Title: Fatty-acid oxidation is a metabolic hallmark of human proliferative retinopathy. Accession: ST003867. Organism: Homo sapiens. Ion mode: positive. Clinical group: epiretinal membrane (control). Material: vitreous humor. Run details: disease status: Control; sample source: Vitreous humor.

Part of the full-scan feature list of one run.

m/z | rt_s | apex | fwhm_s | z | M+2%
130.086 | 524 | 1.2e6 | 3 | 1 | -
214.084 | 524 | 8.9e4 | 10 | - | -
84.960 | 524 | 1.3e6 | 2 | - | -
114.091 | 524 | 8.6e5 | 4 | - | -
166.053 | 524 | 1.1e5 | 6 | - | -
182.985 | 525 | 7.7e5 | 9 | - | -
266.927 | 525 | 2.0e5 | 3 | - | -
284.938 | 525 | 9.5e4 | 4 | - | -
90.526 | 525 | 1.3e6 | 2 | - | -
102.034 | 525 | 1.2e6 | 2 | - | -
208.039 | 525 | 6.9e5 | 2 | - | -
122.547 | 525 | 3.7e5 | 2 | - | -
257.977 | 525 | 3.7e5 | 4 | 1 | 17
240.967 | 525 | 1.3e5 | 4 | - | -
307.954 | 525 | 1.3e5 | 3 | - | -
239.966 | 526 | 1.2e6 | 4 | 1 | 13
144.982 | 526 | 1.1e6 | 3 | - | -
171.006 | 526 | 8.0e5 | 2 | 1 | -
280.993 | 526 | 5.7e5 | 4 | 1 | 17
198.940 | 526 | 3.3e5 | 4 | 1 | -
216.951 | 526 | 3.2e5 | 4 | 1 | 12
81.521 | 526 | 9.8e5 | 2 | - | -
111.039 | 526 | 8.8e5 | 2 | - | -
79.018 | 526 | 3.6e5 | 2 | - | -
369.924 | 526 | 1.7e5 | 4 | - | -
328.898 | 526 | 1.6e5 | 4 | - | -
458.855 | 526 | 1.2e5 | 4 | - | -
346.908 | 526 | 1.0e5 | 3 | - | -
330.170 | 527 | 4.2e5 | 5 | 2 | -
323.931 | 527 | 2.8e5 | 17 | - | -
266.152 | 527 | 1.2e5 | 16 | - | -
103.956 | 527 | 9.6e4 | 16 | - | -
82.022 | 527 | 9.2e4 | 6 | - | -
270.920 | 527 | 8.9e4 | 8 | - | -
185.023 | 527 | 1.2e6 | 3 | 1 | -
99.531 | 527 | 1.0e6 | 3 | - | -
89.060 | 527 | 7.5e5 | 34 | - | -
88.953 | 527 | 3.8e5 | 7 | - | -
102.535 | 527 | 3.7e5 | 7 | - | -
102.970 | 527 | 2.9e5 | 7 | - | -
126.983 | 527 | 2.7e5 | 7 | - | -
129.052 | 527 | 1.9e5 | 16 | - | -
230.186 | 527 | 1.8e5 | 4 | - | -
348.868 | 527 | 1.5e5 | 4 | - | -
236.921 | 527 | 1.4e5 | 6 | - | -
92.522 | 527 | 1.3e5 | 6 | - | -
219.174 | 527 | 1.1e5 | 8 | - | -
175.003 | 527 | 1.0e5 | 5 | - | -
88.023 | 527 | 8.5e4 | 4 | - | -
316.880 | 527 | 8.5e4 | 4 | - | -
385.902 | 528 | 1.5e6 | 5 | 1 | -
282.905 | 528 | 1.1e6 | 14 | 1 | -
474.833 | 528 | 8.4e5 | 5 | 1 | -
152.947 | 528 | 7.8e5 | 12 | - | -
79.018 | 528 | 5.1e5 | 5 | - | -
218.910 | 528 | 4.5e5 | 6 | - | -
70.013 | 528 | 3.5e5 | 4 | - | -
394.858 | 528 | 2.3e5 | 13 | - | -
271.916 | 528 | 1.9e5 | 10 | - | -
403.913 | 528 | 1.5e5 | 5 | - | -
154.005 | 528 | 1.3e5 | 6 | - | -
277.948 | 528 | 1.2e5 | 5 | - | -
176.554 | 528 | 9.4e4 | 6 | - | -
524.816 | 528 | 8.9e4 | 10 | - | -
380.896 | 528 | 8.8e4 | 5 | - | -
167.258 | 528 | 8.3e4 | 8 | - | -
181.028 | 528 | 7.8e4 | 3 | - | -
171.006 | 528 | 9.9e5 | 7 | - | -
362.886 | 528 | 9.4e5 | 5 | 1 | -
193.974 | 528 | 4.4e5 | 11 | - | -
97.991 | 528 | 3.3e5 | 6 | - | -
412.863 | 528 | 2.9e5 | 9 | 1 | -
91.027 | 528 | 2.9e5 | 7 | - | -
250.939 | 528 | 2.7e5 | 5 | - | -
300.915 | 528 | 2.0e5 | 14 | - | -
339.069 | 528 | 1.8e5 | 7 | - | -
604.791 | 528 | 1.8e5 | 5 | - | -
515.860 | 528 | 1.8e5 | 5 | - | -
133.976 | 528 | 1.7e5 | 7 | - | -
111.541 | 528 | 1.6e5 | 4 | - | -
147.990 | 528 | 1.5e5 | 7 | - | -
426.928 | 528 | 1.5e5 | 5 | - | -
139.018 | 528 | 1.4e5 | 5 | - | -
102.532 | 528 | 1.4e5 | 5 | - | -
298.042 | 528 | 1.3e5 | 8 | - | -
734.749 | 528 | 8.9e4 | 4 | - | -
81.521 | 529 | 1.4e6 | 6 | - | -
111.039 | 529 | 1.3e6 | 5 | - | -
259.937 | 529 | 5.1e5 | 6 | - | -
168.010 | 529 | 3.8e5 | 6 | - | -
157.084 | 529 | 3.1e5 | 17 | - | -
123.049 | 529 | 1.9e5 | 6 | - | -
219.054 | 529 | 1.4e5 | 6 | - | -
104.030 | 529 | 1.4e5 | 3 | - | -
492.844 | 529 | 1.3e5 | 5 | - | -
173.078 | 529 | 1.1e5 | 9 | - | -
389.895 | 529 | 1.1e5 | 4 | - | -
172.133 | 529 | 1.0e5 | 7 | - | -
176.128 | 529 | 9.5e4 | 7 | - | -
188.062 | 529 | 8.5e4 | 6 | - | -
275.912 | 529 | 8.5e4 | 5 | - | -
144.982 | 530 | 1.1e6 | 5 | 1 | 50
112.978 | 530 | 3.1e5 | 7 | - | -
166.086 | 530 | 2.6e5 | 48 | - | -
300.964 | 530 | 1.2e5 | 5 | - | -
162.007 | 530 | 9.4e4 | 5 | - | -
316.052 | 530 | 7.8e4 | 9 | - | -
145.049 | 530 | 6.0e5 | 4 | - | -
94.065 | 530 | 2.9e5 | 5 | - | -
145.000 | 530 | 2.0e5 | 9 | - | -
144.102 | 530 | 1.5e5 | 4 | - | -
542.820 | 530 | 9.5e4 | 9 | - | -
230.890 | 530 | 9.1e4 | 8 | - | -
478.826 | 530 | 8.8e4 | 4 | - | -
203.794 | 530 | 8.1e4 | 4 | - | -
226.105 | 531 | 4.7e5 | 5 | 1 | -
205.120 | 531 | 3.1e5 | 4 | - | -
242.079 | 531 | 2.7e5 | 5 | - | -
167.032 | 531 | 1.8e5 | 4 | - | -
160.133 | 531 | 1.5e5 | 4 | - | -
214.084 | 531 | 9.6e4 | 14 | - | -
128.982 | 532 | 1.0e5 | 9 | - | -
151.035 | 532 | 8.4e5 | 3 | - | -
118.086 | 532 | 5.5e5 | 3 | - | -
250.178 | 532 | 1.8e5 | 20 | - | -
79.018 | 533 | 2.4e5 | 4 | - | -
217.107 | 534 | 5.8e5 | 8 | - | -
114.091 | 535 | 8.6e5 | 7 | - | -
182.985 | 535 | 6.6e5 | 2 | 1 | -
146.117 | 536 | 1.6e6 | 5 | 1 | -
217.107 | 537 | 5.4e5 | 5 | - | -
160.037 | 537 | 8.1e4 | 4 | - | -
138.055 | 538 | 1.3e6 | 4 | 1 | -
141.066 | 538 | 2.0e5 | 4 | - | -
123.092 | 538 | 7.8e5 | 8 | 1 | -
248.149 | 538 | 2.6e5 | 5 | - | -
353.220 | 539 | 2.4e5 | 8 | 1 | -
200.068 | 541 | 2.1e5 | 5 | - | -
184.094 | 542 | 4.8e5 | 6 | - | -
163.109 | 542 | 4.3e5 | 5 | - | -
350.892 | 542 | 3.2e5 | 21 | - | -
162.347 | 542 | 2.2e5 | 6 | - | -
173.081 | 542 | 1.1e5 | 177 | - | -
230.140 | 542 | 7.9e4 | 10 | - | -
161.879 | 542 | 1.2e5 | 6 | - | -
125.021 | 542 | 8.9e4 | 5 | - | -
188.128 | 543 | 1.5e5 | 6 | - | -
163.112 | 543 | 7.9e4 | 5 | - | -
217.107 | 543 | 6.0e5 | 7 | - | -
158.040 | 543 | 1.7e5 | 5 | - | -
163.119 | 543 | 1.6e5 | 2 | - | -
418.880 | 543 | 1.0e5 | 13 | - | -
214.084 | 543 | 1.0e5 | 13 | - | -
235.165 | 544 | 2.0e5 | 3 | - | -
279.191 | 544 | 1.5e5 | 4 | - | -
301.173 | 544 | 1.2e5 | 3 | - | -
110.020 | 544 | 9.3e4 | 3 | - | -
164.119 | 545 | 3.5e5 | 6 | - | -
125.989 | 545 | 8.7e4 | 11 | - | -
141.071 | 545 | 1.7e5 | 5 | - | -
215.089 | 545 | 9.8e4 | 26 | - | -
157.046 | 545 | 8.4e4 | 5 | - | -
114.091 | 548 | 9.6e5 | 8 | - | -
141.000 | 548 | 8.8e5 | 43 | - | -
288.922 | 548 | 2.9e5 | 16 | - | -
182.985 | 549 | 6.7e5 | 30 | - | -
146.980 | 549 | 4.8e5 | 393 | - | -
118.065 | 550 | 5.9e5 | 5 | - | -
220.934 | 550 | 2.3e5 | 19 | - | -
118.065 | 552 | 6.2e5 | 3 | - | -
90.977 | 552 | 1.2e5 | 15 | - | -
89.060 | 553 | 6.9e5 | 7 | - | -
217.107 | 553 | 6.3e5 | 5 | - | -
241.031 | 553 | 1.9e5 | 8 | - | -
141.000 | 553 | 7.9e5 | 8 | - | -
157.108 | 554 | 9.4e4 | 3 | - | -
349.041 | 555 | 1.0e5 | 9 | - | -
330.170 | 555 | 8.4e4 | 4 | 2 | -
73.065 | 555 | 9.4e5 | 9 | - | -
158.092 | 555 | 8.9e5 | 2 | - | -
118.065 | 555 | 6.6e5 | 3 | - | -
70.065 | 555 | 1.7e5 | 2 | - | -
175.111 | 555 | 9.9e4 | 3 | - | -
175.056 | 556 | 1.2e5 | 3 | - | -
175.128 | 556 | 1.1e5 | 8 | - | -
343.024 | 556 | 8.2e4 | 7 | - | -
116.071 | 556 | 8.9e5 | 3 | - | -
281.053 | 556 | 2.6e5 | 8 | - | -
300.098 | 556 | 1.1e5 | 6 | - | -
219.083 | 557 | 1.0e6 | 7 | - | -
130.097 | 557 | 9.5e5 | 3 | 1 | -
349.231 | 557 | 9.4e5 | 4 | 1 | -
213.075 | 557 | 4.7e5 | 6 | 1 | -
179.090 | 557 | 4.2e5 | 6 | 1 | -
259.071 | 557 | 3.3e5 | 6 | - | -
174.857 | 557 | 9.6e4 | 6 | - | -
241.061 | 557 | 9.1e4 | 5 | - | -
425.132 | 557 | 8.0e4 | 5 | - | -
371.213 | 557 | 1.6e6 | 4 | 1 | -
176.116 | 557 | 1.5e6 | 6 | 1 | -
